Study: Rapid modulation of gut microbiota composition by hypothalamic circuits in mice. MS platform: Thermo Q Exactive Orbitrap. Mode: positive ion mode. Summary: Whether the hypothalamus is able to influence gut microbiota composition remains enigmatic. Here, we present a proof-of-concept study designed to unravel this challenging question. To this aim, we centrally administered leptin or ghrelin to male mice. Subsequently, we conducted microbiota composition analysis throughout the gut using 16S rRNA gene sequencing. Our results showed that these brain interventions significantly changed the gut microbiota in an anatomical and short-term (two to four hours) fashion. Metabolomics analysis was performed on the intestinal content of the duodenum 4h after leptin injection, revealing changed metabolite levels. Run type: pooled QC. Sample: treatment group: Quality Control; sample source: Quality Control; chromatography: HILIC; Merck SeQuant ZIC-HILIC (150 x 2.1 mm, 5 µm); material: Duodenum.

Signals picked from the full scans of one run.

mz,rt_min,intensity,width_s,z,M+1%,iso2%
336.191,8.43,1.0e6,16,-,-,-
104.115,8.43,8.8e5,13,-,-,-
290.159,8.43,3.9e5,29,-,-,-
530.297,8.43,3.5e5,19,-,-,-
84.081,8.48,1.3e6,39,-,-,-
61.040,8.48,8.8e5,29,-,-,-
526.314,8.48,4.2e5,19,-,-,-
82.053,8.48,1.4e5,52,-,-,-
104.099,8.53,1.4e6,19,-,-,-
104.117,8.53,1.3e6,13,-,-,-
132.093,8.53,8.7e5,16,-,-,-
263.138,8.58,1.4e6,19,1,11,-
288.191,8.58,1.2e6,16,-,-,-
429.270,8.58,5.0e5,19,-,-,-
240.109,8.58,3.8e5,9,-,-,-
425.275,8.58,2.6e5,16,-,-,-
144.102,8.58,1.5e5,35,-,-,-
555.310,8.64,1.4e6,10,-,-,-
74.096,8.64,1.4e6,16,-,-,-
240.102,8.64,1.3e6,16,-,-,-
130.097,8.64,1.1e6,10,-,-,-
385.244,8.64,7.1e5,22,-,-,-
146.980,8.64,6.5e5,26,-,-,-
112.051,8.64,3.8e5,10,-,-,-
320.163,8.64,3.3e5,19,-,-,-
360.212,8.64,3.1e5,16,-,-,-
326.207,8.64,3.1e5,29,-,-,-
76.076,8.64,2.9e5,32,-,-,-
300.191,8.69,8.3e5,19,-,-,-
116.070,8.69,7.2e5,29,-,-,-
553.293,8.69,6.2e5,13,-,-,-
60.045,8.69,5.3e5,26,-,-,-
787.664,8.69,3.5e5,10,-,-,-
757.621,8.69,2.5e5,10,-,-,-
597.286,8.69,2.4e5,13,-,-,-
533.325,8.69,2.4e5,49,-,-,-
504.281,8.69,1.6e5,13,-,-,-
706.587,8.74,1.4e6,16,-,-,-
731.605,8.74,9.8e5,16,1,50,-
312.191,8.74,8.3e5,16,-,-,-
403.254,8.74,8.1e5,16,1,24,-
83.064,8.74,6.2e5,16,-,-,-
139.113,8.74,5.4e5,19,-,-,-
717.589,8.74,4.8e5,13,-,-,-
302.149,8.74,4.1e5,13,-,-,-
73.076,8.74,9.7e4,20,-,-,-
136.076,8.74,8.2e4,16,-,-,-
701.558,8.80,1.5e6,13,1,42,-
161.092,8.80,1.2e6,10,-,-,-
173.128,8.80,8.1e5,13,-,-,-
345.213,8.80,8.0e5,10,-,-,-
318.202,8.80,7.9e5,10,-,-,-
150.077,8.80,6.9e5,13,-,-,-
78.173,8.80,6.6e5,16,-,-,-
442.265,8.80,5.4e5,13,-,-,-
415.255,8.80,4.8e5,16,-,-,-
184.072,8.80,4.4e5,26,-,-,-
141.123,8.80,3.4e5,10,-,-,-
445.265,8.80,1.6e5,13,-,-,-
131.118,8.80,1.1e5,23,-,-,-
217.154,8.80,8.4e4,16,-,-,-
130.123,8.80,8.3e4,23,-,-,-
61.040,8.85,1.1e6,72,-,-,-
118.086,8.85,9.9e5,36,-,-,-
144.081,8.85,8.9e5,20,-,-,-
130.109,8.85,7.8e5,13,-,-,-
359.228,8.85,7.6e5,29,-,-,-
88.076,8.85,5.1e5,29,-,-,-
64.016,8.85,5.0e5,26,-,-,-
560.308,8.85,4.2e5,16,-,-,-
403.201,8.85,3.0e5,16,-,-,-
147.115,8.85,2.6e5,16,-,-,-
162.058,8.85,2.5e5,26,-,-,-
350.174,8.85,2.3e5,10,-,-,-
246.133,8.85,2.2e5,16,-,-,-
330.202,8.85,2.1e5,10,-,-,-
431.249,8.85,1.8e5,13,-,-,-
500.307,8.85,1.5e5,23,-,-,-
359.103,8.85,1.5e5,13,-,-,-
878.531,8.85,1.1e5,20,-,-,-
131.162,8.85,1.0e5,20,-,-,-
213.983,8.85,1.0e5,62,-,-,-
329.324,8.85,8.3e4,78,-,-,-
110.522,8.85,7.1e4,33,-,-,-
168.123,8.85,5.6e4,23,-,-,-
114.091,8.91,8.1e5,23,-,-,-
126.066,8.91,5.2e5,20,-,-,-
182.048,8.91,4.3e5,16,-,-,-
132.138,8.91,3.3e5,16,-,-,-
391.201,8.91,3.0e5,20,-,-,-
474.292,8.91,2.1e5,16,-,-,-
204.086,8.91,2.0e5,10,-,-,-
112.076,8.91,1.9e5,16,-,-,-
186.112,8.91,1.9e5,23,-,-,-
83.066,8.91,1.6e5,33,-,-,-
70.065,8.91,8.6e4,23,-,-,-
172.956,8.91,8.3e4,59,-,-,-
157.097,8.91,7.8e4,10,-,-,-
176.128,8.96,4.3e5,17,-,-,-
417.234,8.96,2.5e5,23,-,-,-
114.055,8.96,2.4e5,10,-,-,-
630.308,9.02,7.6e5,10,-,-,-
134.117,9.02,3.3e5,26,-,-,-
659.339,9.02,1.8e5,20,-,-,-
131.082,9.02,1.4e5,26,-,-,-
171.113,9.02,1.3e5,13,-,-,-
423.223,9.02,1.0e5,23,-,-,-
510.355,9.07,1.3e6,13,-,-,-
132.113,9.07,3.3e5,13,-,-,-
113.071,9.07,2.7e5,13,-,-,-
506.359,9.07,1.8e5,20,-,-,-
433.265,9.07,1.7e5,20,-,-,-
83.071,9.07,5.4e4,13,-,-,-
496.378,9.13,1.3e6,10,-,-,-
518.324,9.13,1.2e6,13,1,29,-
267.134,9.13,6.4e5,20,-,-,-
119.090,9.13,5.0e5,13,-,-,-
109.063,9.13,2.8e5,10,-,-,-
85.067,9.13,1.0e5,52,-,-,-
476.306,9.13,8.4e4,43,-,-,-
86.024,9.13,6.2e4,59,-,-,-
155.069,9.18,1.2e6,10,-,-,-
158.068,9.18,1.1e6,10,-,-,-
145.134,9.18,1.1e6,13,-,-,-
104.053,9.18,8.8e5,13,-,-,-
177.043,9.18,7.4e5,13,-,-,-
179.040,9.18,6.7e5,13,-,-,-
274.176,9.18,5.4e5,43,-,-,-
102.055,9.18,4.6e5,16,-,-,-
60.045,9.18,4.5e5,55,-,-,-
83.081,9.18,3.3e5,94,-,-,-
60.081,9.18,2.9e5,77,-,-,-
486.292,9.18,2.7e5,20,-,-,-
181.038,9.18,2.6e5,13,-,-,-
338.050,9.18,2.5e5,16,-,-,-
147.076,9.18,2.1e5,16,-,-,-
130.050,9.18,2.1e5,16,-,-,-
340.047,9.18,1.9e5,16,-,-,-
285.047,9.18,1.2e5,13,-,-,-
184.933,9.18,6.5e4,33,-,-,-
713.066,9.24,5.0e5,10,-,-,-
711.069,9.24,4.1e5,10,-,-,-
715.064,9.24,4.0e5,10,-,-,-
300.201,9.24,2.1e5,19,-,-,-
88.064,9.24,1.8e5,10,-,-,-
140.082,9.24,1.2e5,26,-,-,-
99.055,9.24,9.5e4,19,-,-,-
194.048,9.24,7.3e4,36,-,-,-
84.081,9.29,6.5e5,55,-,-,-
144.065,9.29,3.5e5,16,-,-,-
331.197,9.29,2.4e5,13,-,-,-
138.068,9.29,1.6e5,13,-,-,-
502.287,9.29,1.4e5,26,-,-,-
116.093,9.29,1.3e5,13,-,-,-
444.281,9.29,1.1e5,13,-,-,-
132.077,9.29,1.0e5,42,-,-,-
121.099,9.29,1.0e5,19,-,-,-
508.276,9.29,9.1e4,19,-,-,-
489.271,9.29,8.2e4,13,-,-,-
474.292,9.29,7.6e4,19,-,-,-
408.310,9.29,3.6e4,23,-,-,-
318.202,9.34,1.3e6,10,-,-,-
202.119,9.34,1.2e6,23,1,10,-
281.149,9.34,8.1e5,10,-,-,-
383.228,9.34,6.8e5,23,1,21,-
120.066,9.34,5.7e5,16,-,-,-
297.144,9.34,5.6e5,16,1,16,-
286.176,9.34,5.1e5,42,1,15,-
318.148,9.34,4.4e5,13,-,-,-
470.333,9.34,3.7e5,13,-,-,-
162.112,9.34,3.5e5,16,-,-,-
129.102,9.34,3.0e5,13,-,-,-
243.134,9.34,2.8e5,10,-,-,-
430.266,9.34,2.7e5,13,-,-,-
344.164,9.34,2.2e5,13,-,-,-
371.228,9.34,2.1e5,13,-,-,-
363.169,9.34,1.9e5,10,-,-,-
352.186,9.34,1.9e5,19,-,-,-
250.128,9.34,1.0e5,32,-,-,-
717.334,9.34,8.7e4,13,-,-,-
108.058,9.34,8.4e4,58,-,-,-
358.197,9.34,8.4e4,16,-,-,-
358.216,9.34,8.3e4,32,-,-,-
247.111,9.34,7.8e4,16,-,-,-
226.119,9.34,7.8e4,23,-,-,-
579.350,9.34,7.2e4,19,-,-,-
421.210,9.34,6.6e4,29,-,-,-
270.133,9.34,5.4e4,23,-,-,-
124.076,9.34,5.2e4,36,-,-,-
155.118,9.34,4.1e4,16,-,-,-
217.155,9.40,8.4e5,10,-,-,-
74.060,9.40,8.1e5,10,-,-,-
167.048,9.40,4.5e5,13,-,-,-
401.239,9.40,2.1e5,32,-,-,-
407.229,9.40,1.6e5,23,-,-,-
142.050,9.40,5.9e4,23,-,-,-
176.128,9.40,5.8e4,16,-,-,-
95.063,9.40,5.5e4,13,-,-,-
145.097,9.40,3.4e4,19,-,-,-
334.186,9.45,1.4e6,16,1,17,-
